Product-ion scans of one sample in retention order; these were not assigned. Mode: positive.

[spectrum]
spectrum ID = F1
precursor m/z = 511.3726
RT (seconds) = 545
pic 135.004 / 50
pic 156.029 / 100
pic 243.943 / 40
pic 296.904 / 12
pic 306.914 / 85
pic 309.986 / 85
pic 317.085 / 81
pic 327.200 / 60
pic 335.309 / 40
pic 345.663 / 94
pic 362.921 / 56
pic 385.132 / 12
pic 391.209 / 92
pic 398.155 / 60
pic 416.954 / 65
pic 425.182 / 52
pic 427.380 / 27
pic 440.942 / 94
pic 441.093 / 88
pic 442.315 / 73
pic 465.120 / 62
pic 465.262 / 52
pic 467.389 / 100
pic 508.322 / 73
pic 508.384 / 100
pic 508.542 / 60
pic 509.251 / 25
pic 509.345 / 77
pic 509.587 / 31

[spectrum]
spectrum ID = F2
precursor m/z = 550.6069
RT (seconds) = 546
pic 97.927 / 24
pic 108.096 / 25
pic 128.967 / 17
pic 135.064 / 22
pic 215.098 / 23
pic 246.855 / 27
pic 270.320 / 18
pic 270.982 / 38
pic 288.320 / 23
pic 291.016 / 15
pic 296.331 / 27
pic 298.348 / 100
pic 299.350 / 43
pic 326.398 / 19
pic 367.088 / 23
pic 395.907 / 17
pic 412.901 / 20
pic 449.715 / 19
pic 468.323 / 16
pic 479.312 / 16
pic 501.352 / 17
pic 504.109 / 15
pic 513.504 / 17
pic 515.060 / 18
pic 522.271 / 22
pic 527.971 / 21
pic 530.424 / 21
pic 534.511 / 16
pic 547.261 / 19
pic 547.824 / 15
pic 548.393 / 19
pic 548.504 / 16
pic 548.628 / 18

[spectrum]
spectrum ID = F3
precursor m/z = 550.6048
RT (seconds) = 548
pic 89.967 / 10
pic 243.937 / 13
pic 270.307 / 10
pic 270.985 / 8
pic 271.204 / 13
pic 296.338 / 10
pic 298.348 / 100
pic 299.352 / 7
pic 315.013 / 8
pic 349.023 / 11
pic 370.876 / 10
pic 392.095 / 8
pic 406.794 / 10
pic 413.253 / 8
pic 425.716 / 8
pic 444.393 / 12
pic 481.263 / 18
pic 484.883 / 7
pic 495.319 / 14
pic 498.900 / 10
pic 505.432 / 7
pic 515.368 / 12
pic 526.842 / 9
pic 527.294 / 9
pic 541.944 / 9
pic 544.685 / 9
pic 548.332 / 9
pic 548.610 / 9
pic 548.649 / 10
pic 549.087 / 8

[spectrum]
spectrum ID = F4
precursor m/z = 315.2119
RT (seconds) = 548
pic 83.007 / 62
pic 125.881 / 54
pic 133.142 / 87
pic 135.008 / 77
pic 143.015 / 52
pic 188.903 / 46
pic 191.166 / 73
pic 194.008 / 80
pic 198.793 / 54
pic 207.145 / 84
pic 213.965 / 66
pic 233.014 / 89
pic 245.114 / 50
pic 247.015 / 52
pic 250.889 / 52
pic 254.911 / 57
pic 266.938 / 41
pic 277.248 / 79
pic 290.344 / 100
pic 292.188 / 80
pic 313.212 / 66

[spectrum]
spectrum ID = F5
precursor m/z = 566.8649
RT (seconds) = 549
pic 162.062 / 29
pic 210.053 / 32
pic 226.951 / 29
pic 227.951 / 35
pic 228.811 / 25
pic 229.244 / 24
pic 256.164 / 28
pic 265.967 / 30
pic 285.287 / 26
pic 286.963 / 32
pic 298.983 / 29
pic 311.319 / 35
pic 315.684 / 30
pic 336.965 / 30
pic 338.904 / 36
pic 362.713 / 24
pic 362.923 / 29
pic 384.274 / 25
pic 413.901 / 30
pic 422.262 / 27
pic 430.911 / 100
pic 431.915 / 43
pic 452.382 / 31
pic 453.423 / 28
pic 496.933 / 27
pic 498.909 / 53
pic 512.828 / 32
pic 520.594 / 29
pic 530.273 / 40
pic 530.314 / 39
pic 563.386 / 24
pic 563.874 / 29
pic 565.264 / 24

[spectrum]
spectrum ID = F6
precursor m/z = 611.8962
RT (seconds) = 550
pic 135.008 / 40
pic 165.011 / 34
pic 227.092 / 33
pic 255.124 / 30
pic 270.980 / 87
pic 285.032 / 31
pic 293.237 / 30
pic 321.034 / 39
pic 348.941 / 41
pic 363.259 / 42
pic 405.955 / 36
pic 406.957 / 37
pic 407.966 / 29
pic 474.938 / 84
pic 475.935 / 61
pic 478.837 / 32
pic 498.890 / 31
pic 522.343 / 45
pic 527.449 / 36
pic 540.934 / 35
pic 541.901 / 40
pic 542.328 / 36
pic 542.926 / 39
pic 567.356 / 34
pic 576.379 / 45
pic 576.899 / 30
pic 583.356 / 39
pic 586.657 / 37
pic 608.458 / 36
pic 608.964 / 30
pic 609.398 / 100
pic 609.440 / 30
pic 609.888 / 32
pic 610.305 / 35
pic 610.345 / 30
pic 610.384 / 32

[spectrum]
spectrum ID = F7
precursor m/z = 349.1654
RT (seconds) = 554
pic 90.980 / 89
pic 135.006 / 68
pic 160.130 / 72
pic 170.119 / 56
pic 194.921 / 63
pic 218.174 / 100
pic 218.899 / 80
pic 258.757 / 11
pic 274.145 / 74
pic 313.259 / 39
pic 347.120 / 48
pic 347.170 / 67
pic 347.247 / 72
pic 347.289 / 61

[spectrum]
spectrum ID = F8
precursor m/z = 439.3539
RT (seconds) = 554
pic 86.871 / 26
pic 101.941 / 15
pic 213.069 / 17
pic 229.175 / 9
pic 270.971 / 23
pic 273.885 / 10
pic 348.800 / 17
pic 354.944 / 8
pic 361.770 / 14
pic 363.866 / 22
pic 365.865 / 21
pic 368.198 / 18
pic 368.358 / 30
pic 369.279 / 15
pic 372.165 / 20
pic 383.205 / 21
pic 391.130 / 15
pic 405.278 / 17
pic 406.705 / 26
pic 414.204 / 26
pic 421.219 / 22
pic 422.208 / 7
pic 437.102 / 24
pic 437.173 / 14
pic 437.231 / 100

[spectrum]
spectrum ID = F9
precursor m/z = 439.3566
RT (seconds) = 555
pic 77.006 / 25
pic 131.093 / 29
pic 156.978 / 19
pic 218.915 / 15
pic 223.228 / 29
pic 243.887 / 15
pic 275.243 / 33
pic 295.702 / 26
pic 305.917 / 23
pic 306.886 / 26
pic 309.992 / 17
pic 311.343 / 23
pic 357.152 / 19
pic 366.413 / 22
pic 370.056 / 21
pic 392.946 / 19
pic 401.202 / 25
pic 401.892 / 15
pic 407.878 / 16
pic 420.766 / 33
pic 428.228 / 18
pic 434.124 / 11
pic 436.495 / 17
pic 437.237 / 100
pic 437.319 / 39
pic 437.371 / 26
pic 437.834 / 20

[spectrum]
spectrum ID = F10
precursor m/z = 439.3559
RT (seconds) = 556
pic 124.119 / 9
pic 133.820 / 17
pic 171.099 / 17
pic 226.945 / 17
pic 242.281 / 14
pic 259.959 / 17
pic 284.119 / 3
pic 301.216 / 15
pic 304.965 / 8
pic 339.787 / 11
pic 350.843 / 21
pic 371.152 / 23
pic 371.206 / 19
pic 372.134 / 16
pic 397.183 / 19
pic 427.862 / 23
pic 437.235 / 100
pic 437.364 / 10

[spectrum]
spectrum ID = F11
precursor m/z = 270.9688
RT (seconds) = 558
pic 132.988 / 89
pic 135.006 / 98
pic 177.984 / 14
pic 201.007 / 100
pic 229.048 / 68
pic 269.134 / 93
pic 269.209 / 75
pic 269.255 / 84

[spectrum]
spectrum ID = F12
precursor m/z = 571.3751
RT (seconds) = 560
pic 162.899 / 23
pic 216.926 / 39
pic 217.113 / 26
pic 219.174 / 27
pic 241.194 / 24
pic 270.976 / 47
pic 325.187 / 26
pic 326.131 / 29
pic 338.881 / 38
pic 362.921 / 30
pic 406.023 / 22
pic 406.958 / 20
pic 414.021 / 19
pic 432.930 / 20
pic 436.353 / 28
pic 437.235 / 26
pic 437.888 / 35
pic 446.887 / 23
pic 477.701 / 22
pic 500.865 / 22
pic 519.572 / 22
pic 539.365 / 23
pic 549.011 / 25
pic 551.369 / 30
pic 569.316 / 100
pic 569.429 / 23
pic 569.481 / 27

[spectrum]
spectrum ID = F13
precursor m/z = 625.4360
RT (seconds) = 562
pic 128.960 / 81
pic 184.893 / 61
pic 185.132 / 84
pic 226.948 / 77
pic 270.979 / 64
pic 271.149 / 77
pic 276.917 / 87
pic 284.904 / 53
pic 284.934 / 66
pic 286.957 / 70
pic 310.063 / 62
pic 310.817 / 59
pic 312.989 / 72
pic 336.921 / 61
pic 357.069 / 83
pic 359.125 / 84
pic 362.932 / 75
pic 367.992 / 48
pic 377.984 / 91
pic 380.977 / 50
pic 421.007 / 55
pic 421.931 / 66
pic 422.875 / 81
pic 476.932 / 61
pic 479.406 / 48
pic 489.997 / 62
pic 490.856 / 52
pic 493.894 / 83
pic 537.870 / 61
pic 541.210 / 58
pic 554.866 / 67
pic 556.451 / 56
pic 583.452 / 67
pic 595.351 / 64
pic 622.423 / 100
pic 623.395 / 80

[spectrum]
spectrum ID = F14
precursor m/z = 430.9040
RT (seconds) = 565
pic 90.976 / 13
pic 100.921 / 7
pic 120.112 / 9
pic 157.013 / 10
pic 158.969 / 15
pic 173.044 / 11
pic 204.948 / 10
pic 217.043 / 14
pic 226.753 / 13
pic 226.955 / 100
pic 227.951 / 8
pic 228.958 / 11
pic 259.087 / 9
pic 260.941 / 7
pic 270.968 / 12
pic 273.141 / 7
pic 275.934 / 12
pic 281.281 / 8
pic 283.227 / 11
pic 294.940 / 32
pic 299.874 / 11
pic 303.101 / 8
pic 311.297 / 8
pic 337.981 / 16
pic 343.218 / 9
pic 345.016 / 10
pic 360.991 / 12
pic 362.927 / 54
pic 362.982 / 12
pic 382.824 / 11
pic 428.166 / 10
pic 428.236 / 18
pic 428.339 / 14
pic 429.172 / 14
pic 429.245 / 10
pic 429.322 / 26

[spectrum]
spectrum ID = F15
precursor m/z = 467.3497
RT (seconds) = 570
pic 129.991 / 100
pic 131.047 / 38
pic 135.005 / 92
pic 158.964 / 75
pic 162.065 / 56
pic 224.139 / 77
pic 226.951 / 85
pic 257.782 / 90
pic 260.952 / 71
pic 265.952 / 67
pic 265.980 / 63
pic 270.975 / 60
pic 296.726 / 60
pic 312.661 / 77
pic 313.306 / 71
pic 315.186 / 69
pic 327.013 / 40
pic 332.948 / 67
pic 356.859 / 63
pic 397.977 / 73
pic 422.916 / 60
pic 423.842 / 62
pic 436.209 / 90
pic 460.886 / 33
pic 464.301 / 67
pic 464.559 / 71
pic 465.163 / 81
pic 465.222 / 67

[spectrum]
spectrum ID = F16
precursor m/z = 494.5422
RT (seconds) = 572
pic 111.050 / 61
pic 134.999 / 50
pic 136.014 / 63
pic 173.041 / 70
pic 220.934 / 69
pic 224.927 / 54
pic 226.951 / 100
pic 243.112 / 64
pic 246.943 / 56
pic 250.193 / 56
pic 255.112 / 53
pic 270.317 / 59
pic 271.310 / 51
pic 273.004 / 54
pic 284.948 / 54
pic 287.969 / 66
pic 288.047 / 46
pic 288.917 / 67
pic 312.370 / 64
pic 327.694 / 46
pic 362.929 / 41
pic 389.260 / 59
pic 421.122 / 49
pic 423.175 / 43
pic 423.416 / 49
pic 458.212 / 53
pic 473.944 / 44
pic 485.379 / 57
pic 485.594 / 51
pic 492.242 / 50
pic 492.309 / 53

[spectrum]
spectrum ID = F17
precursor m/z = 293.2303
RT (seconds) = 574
pic 102.859 / 5
pic 117.100 / 6
pic 136.963 / 9
pic 142.129 / 6
pic 158.964 / 15
pic 159.967 / 6
pic 160.030 / 5
pic 160.100 / 10
pic 160.137 / 100
pic 161.139 / 14
pic 162.070 / 6
pic 162.133 / 5
pic 192.098 / 7
pic 226.951 / 18
pic 246.140 / 6
pic 264.034 / 6
pic 273.217 / 8
pic 275.248 / 6
pic 290.128 / 5
pic 291.146 / 8
pic 291.187 / 7

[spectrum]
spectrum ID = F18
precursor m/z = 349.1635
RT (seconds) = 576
pic 122.101 / 19
pic 130.095 / 49
pic 135.004 / 54
pic 204.812 / 44
pic 213.997 / 19
pic 218.177 / 100
pic 226.952 / 58
pic 234.935 / 61
pic 242.982 / 67
pic 277.103 / 68
pic 307.257 / 37
pic 319.398 / 56
pic 331.260 / 43
pic 342.089 / 49
pic 347.094 / 41
pic 347.124 / 86
pic 347.164 / 57
pic 347.265 / 33

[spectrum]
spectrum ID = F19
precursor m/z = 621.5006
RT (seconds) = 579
pic 90.982 / 37
pic 111.151 / 27
pic 117.093 / 31
pic 131.100 / 37
pic 135.000 / 38
pic 154.827 / 34
pic 156.179 / 28
pic 173.083 / 29
pic 175.034 / 34
pic 193.197 / 31
pic 197.251 / 51
pic 213.223 / 37
pic 214.927 / 35
pic 226.949 / 59
pic 255.272 / 33
pic 256.276 / 37
pic 270.976 / 29
pic 291.156 / 36
pic 294.947 / 28
pic 309.234 / 36
pic 309.994 / 31
pic 313.310 / 100
pic 314.314 / 51
pic 333.970 / 28
pic 341.294 / 34
pic 362.919 / 38
pic 371.355 / 32
pic 389.366 / 34
pic 418.908 / 27
pic 429.400 / 31
pic 474.949 / 27
pic 590.904 / 38
pic 599.872 / 49
pic 618.357 / 28
pic 618.421 / 28
pic 619.445 / 31

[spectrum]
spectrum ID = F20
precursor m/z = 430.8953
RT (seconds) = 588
pic 85.961 / 13
pic 101.971 / 20
pic 146.875 / 11
pic 158.963 / 26
pic 203.053 / 14
pic 226.952 / 100
pic 227.135 / 5
pic 227.964 / 18
pic 228.956 / 16
pic 279.094 / 9
pic 293.030 / 6
pic 294.939 / 20
pic 294.992 / 5
pic 295.088 / 9
pic 295.259 / 6
pic 295.868 / 9
pic 296.008 / 5
pic 312.290 / 11
pic 361.177 / 10
pic 362.927 / 14
pic 378.090 / 13
pic 415.242 / 8
pic 427.291 / 19
pic 428.234 / 14
pic 428.321 / 13
pic 428.361 / 6
pic 428.736 / 12
pic 429.161 / 12
pic 429.279 / 24
pic 429.319 / 17

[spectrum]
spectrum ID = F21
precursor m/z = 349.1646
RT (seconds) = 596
pic 87.963 / 62
pic 135.007 / 70
pic 160.139 / 98
pic 165.076 / 38
pic 165.099 / 22
pic 215.111 / 90
pic 218.180 / 82
pic 219.181 / 86
pic 227.957 / 56
pic 249.967 / 76
pic 265.965 / 24
pic 284.925 / 94
pic 303.234 / 72
pic 307.285 / 74
pic 347.134 / 100
pic 347.166 / 94

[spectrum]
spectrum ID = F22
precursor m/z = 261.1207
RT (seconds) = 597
pic 107.973 / 56
pic 114.995 / 70
pic 134.953 / 75
pic 159.092 / 81
pic 168.057 / 55
pic 228.030 / 64
pic 259.072 / 23
pic 259.118 / 100

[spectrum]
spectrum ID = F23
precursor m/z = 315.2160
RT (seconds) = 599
pic 80.986 / 35
pic 127.071 / 30
pic 153.017 / 43
pic 159.969 / 48
pic 179.973 / 32
pic 204.917 / 30
pic 217.123 / 30
pic 236.860 / 48
pic 247.024 / 27
pic 259.280 / 25
pic 261.090 / 26
pic 268.260 / 41
pic 271.900 / 22
pic 275.039 / 12
pic 279.794 / 64
pic 313.212 / 100
pic 313.363 / 34

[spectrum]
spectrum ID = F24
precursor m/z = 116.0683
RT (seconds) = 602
pic 97.078 / 100
pic 114.024 / 42

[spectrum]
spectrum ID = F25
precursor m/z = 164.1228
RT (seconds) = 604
pic 99.039 / 39
pic 102.098 / 52
pic 120.082 / 60
pic 120.103 / 61
pic 131.075 / 52
pic 132.079 / 55
pic 145.064 / 16
pic 146.094 / 43
pic 162.129 / 100
pic 162.181 / 7

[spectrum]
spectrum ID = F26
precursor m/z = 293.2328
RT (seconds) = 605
pic 131.104 / 22
pic 142.127 / 15
pic 143.837 / 18
pic 159.162 / 16
pic 160.137 / 100
pic 161.142 / 18
pic 183.037 / 19
pic 189.128 / 5
pic 211.104 / 18
pic 222.869 / 10
pic 224.966 / 20
pic 234.249 / 26
pic 235.087 / 10
pic 250.152 / 16
pic 250.181 / 13
pic 251.119 / 16
pic 273.234 / 16
pic 274.225 / 18
pic 275.706 / 2

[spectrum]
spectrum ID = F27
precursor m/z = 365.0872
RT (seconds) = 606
pic 158.961 / 85
pic 160.967 / 90
pic 185.043 / 77
pic 226.962 / 87
pic 227.960 / 69
pic 234.100 / 75
pic 237.943 / 73
pic 239.126 / 69
pic 243.919 / 54
pic 252.876 / 77
pic 260.910 / 54
pic 273.244 / 12
pic 297.962 / 100
pic 321.118 / 37
pic 363.135 / 87
pic 363.165 / 92

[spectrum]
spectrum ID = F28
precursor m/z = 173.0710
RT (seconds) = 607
pic 126.142 / 86
pic 146.094 / 98
pic 158.097 / 100

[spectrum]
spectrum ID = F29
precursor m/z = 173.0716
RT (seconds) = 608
pic 83.947 / 59
pic 125.185 / 64
pic 140.376 / 100
pic 145.426 / 77
pic 156.686 / 61
pic 164.051 / 80

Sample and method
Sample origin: Homo sapiens
Instrument: maXis
Study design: Skin swabs from many body sites of two healthy volunteers were analysed by LC-MS/MS to map the molecular composition of the skin surface in 3D. Beauty products used by the subjects and blanks are also included.
Method: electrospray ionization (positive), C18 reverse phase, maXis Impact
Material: skin swab
Clinical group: healthy
Extract: ethanol-water (1:1)
Project: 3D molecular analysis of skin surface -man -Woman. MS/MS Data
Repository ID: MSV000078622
